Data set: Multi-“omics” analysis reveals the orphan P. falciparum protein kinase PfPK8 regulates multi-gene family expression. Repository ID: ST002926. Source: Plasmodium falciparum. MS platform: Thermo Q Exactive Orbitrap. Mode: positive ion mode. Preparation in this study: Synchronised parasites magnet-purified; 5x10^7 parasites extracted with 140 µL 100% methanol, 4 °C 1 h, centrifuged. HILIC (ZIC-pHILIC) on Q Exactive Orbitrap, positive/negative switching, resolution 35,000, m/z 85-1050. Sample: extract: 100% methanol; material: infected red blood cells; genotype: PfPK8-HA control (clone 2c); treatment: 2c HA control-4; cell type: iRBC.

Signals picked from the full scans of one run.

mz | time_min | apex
841.578 | 3.61 | 1.3e6
842.589 | 3.64 | 1.6e6
771.516 | 3.64 | 1.5e6
752.544 | 3.64 | 1.4e6
766.559 | 3.65 | 2.8e7
792.574 | 3.65 | 2.8e7
790.558 | 3.65 | 2.5e7
788.543 | 3.65 | 1.8e7
764.543 | 3.65 | 1.6e7
577.518 | 3.65 | 9.3e6
603.533 | 3.65 | 6.9e6
601.517 | 3.65 | 4.2e6
749.532 | 3.65 | 3.7e6
775.547 | 3.65 | 2.8e6
840.574 | 3.65 | 2.6e6
778.560 | 3.65 | 2.4e6
776.547 | 3.65 | 2.3e6
773.532 | 3.65 | 2.1e6
762.528 | 3.67 | 8.8e6
814.558 | 3.67 | 7.7e6
816.573 | 3.67 | 3.9e6
599.502 | 3.67 | 2.2e6
780.575 | 3.67 | 2.1e6
738.527 | 3.67 | 1.7e6
747.516 | 3.67 | 1.7e6
85.173 | 3.67 | 1.6e6
88.064 | 3.67 | 1.5e6
573.486 | 3.67 | 1.5e6
87.840 | 3.67 | 1.4e6
786.528 | 3.69 | 7.0e6
575.502 | 3.69 | 3.7e6
838.558 | 3.69 | 3.0e6
836.543 | 3.70 | 2.7e6
760.512 | 3.72 | 1.2e6
812.543 | 3.73 | 8.4e6
784.512 | 3.73 | 1.9e6
810.527 | 3.78 | 3.2e6
605.548 | 3.78 | 3.1e6
1030.802 | 3.78 | 1.6e6
839.562 | 3.78 | 1.5e6
851.258 | 3.78 | 1.2e6
760.201 | 3.79 | 1.5e7
834.221 | 3.79 | 1.1e7
909.241 | 3.79 | 6.0e6
626.219 | 3.79 | 3.2e6
880.590 | 3.79 | 2.6e6
700.240 | 3.79 | 2.5e6
586.540 | 3.79 | 2.3e6
701.240 | 3.79 | 1.9e6
854.575 | 3.79 | 1.7e6
776.246 | 3.79 | 1.6e6
775.258 | 3.79 | 1.5e6
878.575 | 3.79 | 1.5e6
848.274 | 3.79 | 1.4e6
986.256 | 3.79 | 1.4e6
1004.788 | 3.79 | 1.2e6
774.257 | 3.81 | 1.9e6
702.226 | 3.83 | 1.6e6
638.571 | 3.84 | 2.4e7
686.182 | 3.84 | 1.8e7
608.525 | 3.84 | 4.6e6
632.525 | 3.84 | 4.3e6
763.200 | 3.84 | 4.3e6
626.572 | 3.84 | 2.2e6
627.219 | 3.84 | 2.1e6
912.236 | 3.84 | 1.7e6
628.208 | 3.84 | 1.5e6
598.540 | 3.84 | 1.5e6
684.555 | 3.84 | 1.3e6
612.556 | 3.86 | 2.3e7
612.162 | 3.86 | 2.0e7
636.556 | 3.86 | 2.0e7
536.165 | 3.86 | 1.9e7
634.540 | 3.86 | 1.4e7
610.184 | 3.86 | 1.2e7
610.540 | 3.86 | 1.1e7
640.586 | 3.86 | 1.1e7
660.556 | 3.86 | 7.3e6
908.241 | 3.86 | 7.0e6
685.204 | 3.86 | 4.9e6
982.262 | 3.86 | 4.9e6
658.540 | 3.86 | 3.6e6
584.525 | 3.86 | 3.0e6
882.605 | 3.86 | 2.9e6
698.498 | 3.86 | 2.1e6
624.556 | 3.86 | 2.0e6
872.769 | 3.86 | 1.4e6
663.454 | 3.86 | 1.4e6
664.584 | 3.86 | 1.3e6
680.473 | 3.86 | 1.3e6
684.203 | 3.87 | 6.7e6
662.571 | 3.87 | 3.8e6
832.240 | 3.87 | 2.9e6
686.571 | 3.87 | 2.8e6
339.288 | 3.87 | 2.6e6
906.259 | 3.87 | 2.3e6
1131.302 | 3.87 | 2.1e6
670.468 | 3.87 | 2.0e6
981.278 | 3.87 | 1.9e6
688.585 | 3.87 | 1.8e6
896.768 | 3.87 | 1.3e6
538.145 | 3.89 | 1.1e7
758.222 | 3.89 | 4.1e6
1056.284 | 3.89 | 3.8e6
552.197 | 3.89 | 3.4e6
355.069 | 3.89 | 1.9e6
521.117 | 3.89 | 1.6e6
1205.319 | 3.89 | 1.4e6
924.278 | 3.89 | 1.2e6
898.782 | 3.89 | 1.2e6
371.101 | 3.90 | 1.7e6
554.176 | 3.90 | 1.3e6
680.522 | 3.93 | 2.7e6
478.178 | 3.93 | 1.9e6
1054.297 | 3.93 | 1.7e6
766.536 | 3.95 | 3.1e6
1055.297 | 3.95 | 1.8e6
86.952 | 3.95 | 1.7e6
808.584 | 3.96 | 2.4e7
806.568 | 3.96 | 7.5e6
781.556 | 3.96 | 5.8e6
836.615 | 3.96 | 5.1e6
464.126 | 3.96 | 4.3e6
980.277 | 3.96 | 2.5e6
1130.303 | 3.96 | 2.5e6
832.585 | 3.96 | 2.2e6
89.842 | 3.96 | 1.4e6
1129.315 | 3.96 | 1.3e6
810.599 | 3.98 | 1.2e7
812.613 | 3.98 | 4.6e6
834.600 | 3.98 | 4.5e6
764.529 | 3.98 | 1.6e6
768.550 | 3.99 | 3.8e6
447.098 | 3.99 | 2.2e6
738.507 | 3.99 | 1.7e6
822.600 | 3.99 | 1.2e6
784.584 | 4.02 | 4.4e7
782.569 | 4.02 | 3.3e7
756.554 | 4.02 | 3.2e7
780.553 | 4.02 | 1.2e7
811.603 | 4.02 | 5.6e6
728.520 | 4.02 | 3.9e6
740.521 | 4.02 | 3.3e6
754.536 | 4.02 | 3.2e6
794.565 | 4.02 | 2.7e6
760.439 | 4.02 | 2.7e6
297.082 | 4.02 | 1.7e6
804.553 | 4.02 | 1.3e6
760.769 | 4.02 | 1.2e6
758.569 | 4.04 | 8.2e7
744.550 | 4.04 | 8.3e6
772.584 | 4.04 | 7.1e6
770.567 | 4.04 | 4.0e6
87.176 | 4.04 | 2.3e6
86.952 | 4.04 | 1.9e6
1204.321 | 4.04 | 1.3e6
730.535 | 4.05 | 7.9e6
742.535 | 4.05 | 5.9e6
87.624 | 4.05 | 3.3e6
87.400 | 4.05 | 2.9e6
87.511 | 4.05 | 1.6e6
813.617 | 4.07 | 1.8e6
729.525 | 4.07 | 1.8e6
769.555 | 4.07 | 1.7e6
259.190 | 4.07 | 1.2e6
760.728 | 4.08 | 2.5e6
719.541 | 4.10 | 4.1e6
87.623 | 4.11 | 3.4e6
714.506 | 4.13 | 3.9e6
87.400 | 4.13 | 3.3e6
796.584 | 4.13 | 2.1e6
304.212 | 4.13 | 1.2e6
760.585 | 4.14 | 2.4e8
788.615 | 4.14 | 6.6e7
786.600 | 4.14 | 5.6e7
732.553 | 4.14 | 4.3e7
746.568 | 4.14 | 2.4e7
718.537 | 4.14 | 9.9e6
775.604 | 4.14 | 8.2e6
720.552 | 4.14 | 6.3e6
731.539 | 4.14 | 4.0e6
716.520 | 4.14 | 3.9e6
707.541 | 4.14 | 3.9e6
704.523 | 4.14 | 3.7e6
223.064 | 4.14 | 2.9e6
692.521 | 4.14 | 1.3e6
734.569 | 4.18 | 4.1e7
87.624 | 4.18 | 3.9e6
87.735 | 4.18 | 1.8e6
190.144 | 4.18 | 1.5e6
690.506 | 4.18 | 1.2e6
789.619 | 4.19 | 3.1e7
678.506 | 4.19 | 1.2e6
627.798 | 4.21 | 1.6e6
760.701 | 4.21 | 1.6e6
774.600 | 4.22 | 1.6e7
432.238 | 4.22 | 1.3e7
763.600 | 4.22 | 1.1e7
706.538 | 4.22 | 9.3e6
721.556 | 4.22 | 2.5e6
